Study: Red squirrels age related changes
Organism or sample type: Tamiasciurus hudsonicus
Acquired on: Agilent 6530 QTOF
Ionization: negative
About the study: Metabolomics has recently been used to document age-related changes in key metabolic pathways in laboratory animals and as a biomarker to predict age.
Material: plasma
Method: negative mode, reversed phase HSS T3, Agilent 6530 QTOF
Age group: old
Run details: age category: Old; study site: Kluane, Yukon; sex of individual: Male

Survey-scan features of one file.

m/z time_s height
593.370 1276 8.4e3
488.259 1276 3.2e3
609.365 1276 2.8e3
283.192 1276 2.3e3
376.214 1276 1.9e3
241.181 1277 6.1e3
621.364 1277 5.0e3
351.230 1277 7.3e3
584.356 1277 2.8e3
383.241 1277 2.1e3
307.190 1278 4.2e3
229.181 1278 5.1e3
333.207 1278 2.8e3
329.189 1279 2.5e3
361.200 1279 2.3e3
425.250 1281 4.1e3
343.248 1281 3.0e3
577.264 1281 2.8e3
371.279 1282 2.3e3
633.399 1282 2.2e3
533.277 1282 2.1e3
297.205 1283 2.1e3
584.357 1283 7.7e3
423.275 1283 3.6e3
407.278 1283 2.0e3
405.265 1284 8.8e3
512.300 1285 7.2e3
197.154 1285 1.7e3
309.207 1285 1.0e4
458.313 1285 8.3e3
536.301 1285 3.1e3
241.181 1286 3.4e3
578.275 1286 2.4e3
337.234 1286 1.9e3
269.212 1287 4.7e3
313.238 1287 2.9e3
623.379 1287 1.9e3
267.196 1287 1.1e4
651.410 1287 4.5e3
553.248 1287 2.8e3
339.225 1287 2.1e3
373.257 1288 2.9e3
465.315 1288 2.1e3
297.230 1288 2.1e3
407.266 1288 1.8e3
633.399 1289 2.0e3
283.229 1289 1.8e3
591.353 1290 2.1e3
658.307 1290 1.8e3
579.280 1291 2.8e3
288.620 1291 1.8e3
387.238 1292 3.8e3
319.227 1292 3.2e3
605.367 1292 2.0e3
452.302 1292 1.8e3
480.280 1292 1.7e3
299.222 1292 3.2e3
339.217 1292 3.0e3
307.202 1292 2.6e3
469.362 1293 6.6e3
394.187 1293 2.1e3
315.197 1293 8.1e3
375.238 1293 6.4e3
410.195 1294 4.8e3
461.277 1294 2.5e3
269.212 1294 4.3e3
753.908 1294 3.2e3
775.388 1295 9.9e3
243.196 1295 1.1e4
423.275 1295 5.6e3
431.204 1295 3.9e3
409.263 1295 1.9e3
414.129 1295 1.9e3
420.093 1295 1.9e3
569.406 1296 9.5e3
477.321 1296 5.5e3
467.298 1296 5.1e3
395.161 1296 4.3e3
613.444 1296 3.5e3
378.151 1296 2.6e3
382.205 1296 1.8e3
296.383 1296 1.8e3
405.264 1296 7.3e3
654.329 1296 4.2e3
465.278 1296 2.1e3
455.251 1296 2.0e3
379.249 1297 4.9e3
553.409 1297 2.4e3
307.204 1297 2.4e3
329.191 1297 3.3e3
579.280 1297 2.4e3
577.408 1298 2.9e3
361.203 1298 2.8e3
655.348 1298 2.7e3
381.262 1298 2.9e3
502.271 1299 1.0e4
580.286 1299 5.5e3
570.261 1299 1.9e3
393.264 1299 1.8e3
174.956 1299 4.8e3
395.250 1299 3.7e3
494.290 1299 3.3e3
317.214 1299 3.0e3
762.527 1299 2.1e3
623.380 1299 1.7e3
525.343 1300 8.4e3
515.313 1300 4.1e3
317.211 1300 2.9e3
484.307 1300 2.3e3
475.292 1300 5.7e3
313.235 1302 1.0e4
461.257 1302 2.1e3
357.229 1302 1.9e3
375.239 1302 9.4e3
413.290 1302 2.0e3
353.221 1302 1.9e3
828.541 1303 1.2e4
630.303 1303 1.1e4
812.544 1303 3.8e3
634.246 1303 3.6e3
648.266 1303 2.7e3
850.522 1303 2.4e3
394.149 1303 2.3e3
343.229 1303 2.2e3
391.279 1303 2.0e3
199.170 1303 1.8e3
359.223 1303 5.1e3
323.222 1303 5.0e3
269.210 1303 3.0e3
620.276 1303 2.9e3
698.293 1303 2.1e3
257.212 1303 1.8e3
481.285 1304 6.8e3
277.146 1304 2.8e3
467.307 1304 2.7e3
535.328 1304 6.3e3
465.319 1304 3.0e3
433.295 1304 2.7e3
393.268 1304 2.2e3
435.311 1305 4.4e3
447.310 1305 3.2e3
401.232 1305 3.3e3
291.160 1305 2.3e3
571.420 1306 2.3e3
367.246 1306 2.1e3
538.316 1306 8.8e3
433.301 1306 4.1e3
409.271 1306 3.1e3
117.929 1306 2.2e3
528.288 1306 1.8e3
553.411 1307 1.1e4
331.205 1307 7.9e3
363.217 1307 6.4e3
477.254 1307 4.3e3
395.157 1307 2.4e3
595.384 1307 1.9e3
298.157 1308 5.5e3
687.521 1308 4.2e3
867.476 1308 2.9e3
132.942 1308 1.8e3
353.201 1308 1.7e3
459.274 1308 1.1e4
783.579 1308 7.5e3
449.251 1308 6.1e3
527.267 1308 2.4e3
805.560 1308 2.0e3
793.443 1309 2.5e3
689.537 1309 6.6e3
711.517 1309 4.2e3
396.216 1309 3.8e3
405.271 1309 3.6e3
446.231 1309 3.5e3
623.380 1309 3.5e3
577.406 1309 3.2e3
770.533 1309 3.0e3
757.490 1309 2.0e3
387.217 1310 9.3e3
377.189 1310 7.7e3
657.368 1310 3.8e3
419.158 1310 3.7e3
402.153 1310 3.6e3
451.180 1310 2.5e3
455.251 1310 2.4e3
936.690 1310 2.2e3
478.170 1310 2.1e3
329.129 1310 2.1e3
420.160 1310 2.0e3
110.977 1310 1.8e3
469.313 1310 1.8e3
811.453 1310 1.7e3
279.165 1310 1.7e3
639.461 1310 1.2e4
579.424 1310 1.1e4
359.220 1310 9.2e3
343.229 1310 9.2e3
245.176 1310 8.9e3
293.247 1310 7.7e3
450.264 1310 7.5e3
299.096 1310 6.5e3
318.070 1310 6.4e3
